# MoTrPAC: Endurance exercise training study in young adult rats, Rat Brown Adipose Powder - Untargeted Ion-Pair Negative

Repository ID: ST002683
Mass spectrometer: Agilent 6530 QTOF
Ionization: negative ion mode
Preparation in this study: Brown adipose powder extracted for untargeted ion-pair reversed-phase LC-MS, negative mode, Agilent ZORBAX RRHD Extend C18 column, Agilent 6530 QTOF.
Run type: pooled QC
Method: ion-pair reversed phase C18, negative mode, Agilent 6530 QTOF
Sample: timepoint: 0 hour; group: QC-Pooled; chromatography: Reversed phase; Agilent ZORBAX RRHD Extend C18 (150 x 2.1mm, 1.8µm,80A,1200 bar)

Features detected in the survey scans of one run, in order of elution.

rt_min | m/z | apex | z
1.23 | 127.052 | 3.8e3 | -
1.23 | 268.104 | 2.4e3 | -
1.24 | 535.141 | 9.8e3 | -
1.24 | 750.199 | 6.8e3 | -
1.24 | 875.215 | 5.0e3 | -
1.24 | 271.004 | 4.3e3 | -
1.24 | 304.071 | 2.3e3 | -
1.24 | 286.978 | 2.1e3 | -
1.26 | 714.107 | 8.0e3 | -
1.26 | 971.209 | 7.0e3 | -
1.26 | 721.179 | 6.6e3 | -
1.26 | 846.194 | 5.8e3 | -
1.26 | 508.122 | 4.6e3 | -
1.26 | 591.091 | 3.7e3 | -
1.26 | 459.139 | 2.8e3 | -
1.26 | 361.093 | 2.3e3 | -
1.28 | 616.130 | 8.9e3 | -
1.28 | 786.120 | 7.6e3 | -
1.28 | 873.229 | 4.3e3 | -
1.28 | 216.045 | 3.4e3 | -
1.28 | 391.104 | 2.9e3 | -
1.28 | 111.948 | 2.0e3 | -
1.29 | 536.089 | 7.3e3 | -
1.29 | 1017.274 | 6.9e3 | -
1.29 | 668.173 | 6.5e3 | -
1.29 | 793.192 | 5.7e3 | -
1.29 | 339.063 | 4.7e3 | -
1.29 | 747.199 | 3.2e3 | -
1.29 | 666.213 | 3.0e3 | -
1.29 | 376.102 | 2.9e3 | -
1.29 | 437.147 | 2.3e3 | -
1.29 | 438.148 | 2.2e3 | -
1.31 | 798.230 | 6.2e3 | -
1.31 | 292.080 | 4.8e3 | -
1.31 | 466.125 | 4.7e3 | -
1.31 | 799.244 | 4.4e3 | 1
1.31 | 573.129 | 4.4e3 | -
1.31 | 543.163 | 4.3e3 | -
1.31 | 1161.459 | 3.3e3 | -
1.31 | 1029.383 | 3.3e3 | -
